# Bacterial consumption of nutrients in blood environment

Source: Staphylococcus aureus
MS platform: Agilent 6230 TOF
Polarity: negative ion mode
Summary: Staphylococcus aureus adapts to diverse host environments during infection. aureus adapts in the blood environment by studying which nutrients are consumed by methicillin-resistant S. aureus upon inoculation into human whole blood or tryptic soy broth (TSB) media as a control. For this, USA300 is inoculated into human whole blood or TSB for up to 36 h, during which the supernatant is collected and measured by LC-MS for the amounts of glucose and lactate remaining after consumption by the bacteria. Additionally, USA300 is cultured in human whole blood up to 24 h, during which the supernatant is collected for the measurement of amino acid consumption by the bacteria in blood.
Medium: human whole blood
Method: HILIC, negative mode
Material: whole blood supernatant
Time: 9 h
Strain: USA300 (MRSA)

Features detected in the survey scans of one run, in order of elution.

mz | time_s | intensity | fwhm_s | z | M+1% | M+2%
171.063 | 316 | 6.0e3 | 8 | - | - | -
834.856 | 317 | 7.4e3 | 9 | - | - | -
623.953 | 317 | 7.1e3 | 12 | - | - | -
549.081 | 318 | 5.9e3 | 18 | - | - | -
198.072 | 319 | 2.8e4 | 16 | 1 | 16 | -
334.050 | 319 | 9.9e3 | 6 | - | - | -
170.042 | 319 | 8.8e3 | 18 | - | - | -
470.019 | 319 | 7.2e3 | 13 | - | - | -
136.864 | 319 | 6.8e3 | 7 | - | - | -
877.939 | 319 | 6.2e3 | 7 | - | - | -
130.085 | 320 | 1.4e4 | 19 | - | - | -
162.075 | 320 | 9.3e3 | 13 | - | - | -
402.035 | 320 | 7.7e3 | 18 | - | - | -
109.051 | 320 | 6.8e3 | 17 | - | - | -
142.926 | 320 | 6.2e3 | 21 | - | - | -
116.070 | 321 | 1.8e4 | 11 | - | - | -
155.055 | 321 | 1.8e4 | 20 | - | - | -
320.034 | 321 | 1.1e4 | 9 | - | - | -
134.045 | 321 | 9.9e3 | 19 | - | - | -
136.861 | 321 | 8.4e3 | 13 | - | - | -
180.054 | 321 | 8.4e3 | 4 | - | - | -
158.056 | 321 | 8.3e3 | 19 | - | - | -
741.965 | 321 | 8.2e3 | 14 | - | - | -
673.978 | 321 | 8.1e3 | 14 | - | - | -
727.955 | 321 | 7.9e3 | 13 | - | - | -
182.981 | 321 | 7.3e3 | 6 | - | - | -
795.942 | 321 | 7.1e3 | 11 | - | - | -
711.219 | 321 | 6.4e3 | 11 | - | - | -
863.934 | 321 | 6.3e3 | 12 | - | - | -
388.025 | 321 | 6.2e3 | 7 | - | - | -
659.969 | 321 | 6.0e3 | 12 | - | - | -
216.934 | 323 | 3.1e4 | 11 | - | - | -
1037.994 | 323 | 8.1e3 | 16 | - | - | -
84.008 | 323 | 6.3e3 | 45 | - | - | -
1038.010 | 326 | 7.0e3 | 14 | - | - | -
1093.794 | 327 | 6.8e3 | 6 | - | - | -
136.985 | 328 | 8.0e3 | 14 | - | - | -
250.964 | 328 | 7.2e3 | 72 | - | - | -
111.852 | 329 | 7.6e3 | 4 | - | - | -
1099.305 | 330 | 1.0e4 | 78 | - | - | -
657.387 | 330 | 9.7e3 | 85 | - | - | -
1187.784 | 330 | 7.0e3 | 83 | - | - | -
623.415 | 330 | 6.2e3 | 12 | - | - | -
133.922 | 331 | 6.8e3 | 94 | - | - | -
636.348 | 334 | 7.4e3 | 13 | - | - | -
725.875 | 335 | 1.9e4 | 94 | - | - | -
568.361 | 335 | 7.8e3 | 14 | 1 | 45 | -
704.336 | 335 | 7.1e3 | 12 | - | - | -
1030.814 | 337 | 2.8e4 | 78 | - | - | -
861.850 | 337 | 1.3e4 | 83 | - | - | -
1110.136 | 338 | 7.7e3 | 61 | - | - | -
963.330 | 340 | 1.1e4 | 79 | - | - | -
1021.613 | 340 | 9.6e3 | 8 | - | - | -
136.982 | 340 | 8.7e3 | 10 | - | - | -
1019.490 | 340 | 7.2e3 | 26 | - | - | -
1167.792 | 341 | 6.5e3 | 77 | - | - | -
136.985 | 345 | 8.3e3 | 14 | - | - | -
564.331 | 346 | 6.5e3 | 12 | - | - | -
1016.237 | 347 | 1.2e4 | 13 | - | - | -
540.329 | 348 | 2.3e4 | 12 | 1 | 32 | -
608.316 | 348 | 1.7e4 | 14 | 1 | 36 | -
744.291 | 348 | 1.6e4 | 13 | 1 | 30 | -
676.304 | 348 | 1.6e4 | 13 | 1 | 39 | -
880.266 | 348 | 1.3e4 | 12 | 1 | 38 | -
948.252 | 348 | 1.1e4 | 14 | 1 | 39 | -
1152.209 | 348 | 1.1e4 | 15 | 1 | 41 | -
218.946 | 349 | 1.6e4 | 35 | - | - | -
812.279 | 349 | 1.4e4 | 14 | 1 | 38 | -
1084.225 | 349 | 1.0e4 | 16 | 1 | 44 | -
302.999 | 349 | 6.5e3 | 50 | - | - | -
691.381 | 354 | 1.1e4 | 84 | - | - | -
623.409 | 355 | 8.0e3 | 32 | - | - | -
726.877 | 355 | 6.9e3 | 89 | - | - | -
759.868 | 356 | 6.3e3 | 83 | - | - | -
983.821 | 357 | 8.7e3 | 79 | - | - | -
1031.817 | 357 | 6.1e3 | 77 | - | - | -
691.881 | 357 | 6.0e3 | 75 | - | - | -
894.839 | 358 | 2.9e4 | 81 | - | - | -
725.374 | 358 | 1.2e4 | 81 | - | - | -
745.866 | 358 | 7.5e3 | 81 | - | - | -
182.984 | 358 | 6.7e3 | 59 | - | - | -
198.014 | 358 | 6.3e3 | 35 | - | - | -
826.852 | 359 | 3.3e4 | 84 | - | - | -
1155.463 | 359 | 6.6e3 | 79 | - | - | -
929.335 | 360 | 1.1e4 | 80 | 2 | 108 | -
1051.808 | 360 | 8.3e3 | 83 | - | - | -
1038.004 | 360 | 7.5e3 | 32 | - | - | -
111.855 | 360 | 7.3e3 | 10 | - | - | -
1178.123 | 360 | 7.0e3 | 76 | - | - | -
711.872 | 360 | 6.9e3 | 83 | - | - | -
1099.805 | 360 | 6.1e3 | 80 | - | - | -
1042.147 | 361 | 7.8e3 | 71 | - | - | -
793.362 | 362 | 1.2e4 | 83 | - | - | -
962.826 | 364 | 2.9e4 | 80 | - | - | -
1133.295 | 364 | 1.0e4 | 77 | 2 | 89 | -
997.322 | 364 | 1.0e4 | 82 | 2 | 106 | -
374.906 | 364 | 7.8e3 | 56 | - | - | -
949.828 | 364 | 7.4e3 | 86 | - | - | -
522.914 | 364 | 7.0e3 | 105 | - | - | -
861.348 | 365 | 1.1e4 | 79 | - | - | -
1167.292 | 366 | 9.3e3 | 77 | - | - | -
881.840 | 366 | 8.1e3 | 83 | - | - | -
1065.308 | 367 | 1.1e4 | 76 | - | - | -
813.853 | 367 | 7.7e3 | 82 | - | - | -
827.855 | 367 | 6.4e3 | 80 | - | - | -
974.159 | 367 | 6.4e3 | 71 | - | - | -
657.887 | 368 | 2.0e4 | 97 | - | - | -
895.342 | 368 | 1.2e4 | 78 | - | - | -
1031.317 | 368 | 1.1e4 | 79 | - | - | -
1098.801 | 369 | 2.3e4 | 80 | - | - | -
915.834 | 369 | 8.0e3 | 82 | - | - | -
793.862 | 370 | 1.6e4 | 86 | - | - | -
827.355 | 370 | 1.1e4 | 83 | - | - | -
1153.790 | 370 | 7.8e3 | 82 | - | - | -
136.982 | 370 | 6.7e3 | 10 | - | - | -
1022.281 | 370 | 6.4e3 | 5 | 2 | 97 | -
847.846 | 371 | 9.2e3 | 78 | - | - | -
895.843 | 371 | 6.3e3 | 78 | - | - | -
725.504 | 372 | 1.1e4 | 17 | - | - | -
719.859 | 372 | 9.1e3 | 82 | - | - | -
1166.789 | 373 | 2.2e4 | 79 | - | - | -
1017.815 | 373 | 8.6e3 | 75 | - | - | -
554.903 | 373 | 8.2e3 | 87 | - | - | -
779.860 | 373 | 7.9e3 | 84 | - | - | -
622.890 | 374 | 3.2e4 | 85 | - | - | -
791.488 | 374 | 2.8e4 | 17 | 1 | 50 | 17
1065.903 | 374 | 1.6e4 | 16 | - | - | -
715.471 | 374 | 8.4e3 | 18 | 1 | 45 | -
651.871 | 374 | 7.1e3 | 106 | - | - | -
1087.475 | 374 | 6.8e3 | 77 | - | - | -
521.912 | 376 | 1.8e4 | 114 | - | - | -
1085.802 | 376 | 8.1e3 | 80 | - | - | -
963.829 | 376 | 7.0e3 | 82 | - | - | -
658.889 | 376 | 6.9e3 | 95 | - | - | -
713.472 | 377 | 1.8e4 | 17 | 1 | 46 | -
759.368 | 377 | 1.1e4 | 78 | - | - | -
623.415 | 377 | 7.5e3 | 38 | - | - | -
1065.808 | 378 | 9.1e3 | 15 | - | - | -
1119.786 | 378 | 9.0e3 | 79 | - | - | -
1059.796 | 378 | 8.7e3 | 89 | - | - | -
677.879 | 379 | 6.2e3 | 87 | - | - | -
812.279 | 382 | 1.0e4 | 13 | - | - | -
1016.236 | 382 | 7.9e3 | 17 | - | - | -
1037.998 | 382 | 7.4e3 | 31 | - | - | -
218.946 | 383 | 1.6e4 | 13 | - | - | -
608.317 | 383 | 1.4e4 | 14 | 1 | 32 | -
676.304 | 383 | 1.2e4 | 14 | 1 | 38 | -
744.292 | 383 | 1.0e4 | 14 | 1 | 40 | -
948.252 | 383 | 8.7e3 | 14 | 1 | 41 | -
212.964 | 383 | 7.0e3 | 51 | - | - | -
540.329 | 384 | 1.6e4 | 14 | 1 | 35 | -
1084.224 | 384 | 8.6e3 | 11 | 1 | 34 | -
1152.206 | 384 | 7.9e3 | 15 | 1 | 46 | -
237.085 | 385 | 9.2e3 | 67 | - | - | -
880.265 | 385 | 8.7e3 | 14 | - | - | -
301.066 | 385 | 7.0e3 | 86 | - | - | -
1025.802 | 386 | 9.0e3 | 90 | - | - | -
301.065 | 386 | 6.7e3 | 9 | - | - | -
136.985 | 387 | 7.4e3 | 30 | - | - | -
1195.771 | 388 | 7.6e3 | 87 | - | - | -
1161.783 | 389 | 9.4e3 | 84 | - | - | -
617.877 | 389 | 6.6e3 | 99 | - | - | -
385.937 | 392 | 1.5e4 | 133 | - | - | -
685.864 | 392 | 9.4e3 | 63 | - | - | -
855.832 | 392 | 9.2e3 | 89 | - | - | -
787.846 | 392 | 8.8e3 | 88 | - | - | -
957.815 | 393 | 9.7e3 | 88 | - | - | -
1066.919 | 393 | 7.1e3 | 55 | - | - | -
991.808 | 394 | 8.6e3 | 89 | - | - | -
923.821 | 394 | 8.4e3 | 90 | - | - | -
747.490 | 394 | 6.3e3 | 90 | - | - | -
753.852 | 395 | 9.7e3 | 91 | - | - | -
821.839 | 395 | 9.3e3 | 88 | - | - | -
889.826 | 395 | 9.3e3 | 89 | - | - | -
1093.789 | 395 | 8.8e3 | 86 | - | - | -
386.939 | 395 | 7.1e3 | 124 | - | - | -
1065.919 | 396 | 1.9e4 | 72 | - | - | -
1021.649 | 396 | 9.4e3 | 8 | - | - | -
374.905 | 397 | 6.3e3 | 41 | - | - | -
1174.779 | 398 | 1.2e4 | 71 | 1 | 51 | -
1127.783 | 399 | 8.3e3 | 89 | - | - | -
1106.792 | 400 | 1.4e4 | 65 | - | - | -
1073.303 | 400 | 7.3e3 | 31 | - | - | -
1107.292 | 400 | 6.0e3 | 31 | - | - | -
970.817 | 401 | 1.6e4 | 52 | 1 | 32 | -
940.632 | 401 | 8.9e3 | 86 | - | - | -
238.929 | 401 | 6.4e3 | 74 | - | - | -
936.819 | 402 | 1.4e4 | 37 | - | - | -
453.925 | 402 | 1.3e4 | 117 | - | - | -
1072.793 | 404 | 1.3e4 | 29 | - | - | -
1135.772 | 404 | 6.8e3 | 33 | - | - | -
834.843 | 405 | 2.1e4 | 41 | 1 | 24 | -
766.856 | 405 | 2.0e4 | 78 | 1 | 25 | -
868.832 | 405 | 1.5e4 | 28 | - | - | -
1004.806 | 405 | 1.4e4 | 29 | - | - | -
1140.781 | 405 | 1.1e4 | 33 | - | - | -
835.348 | 405 | 6.6e3 | 49 | 2 | 77 | -
931.809 | 405 | 6.0e3 | 36 | - | - | -
1038.804 | 406 | 1.4e4 | 74 | 1 | 37 | -
630.882 | 407 | 1.9e4 | 79 | - | - | -
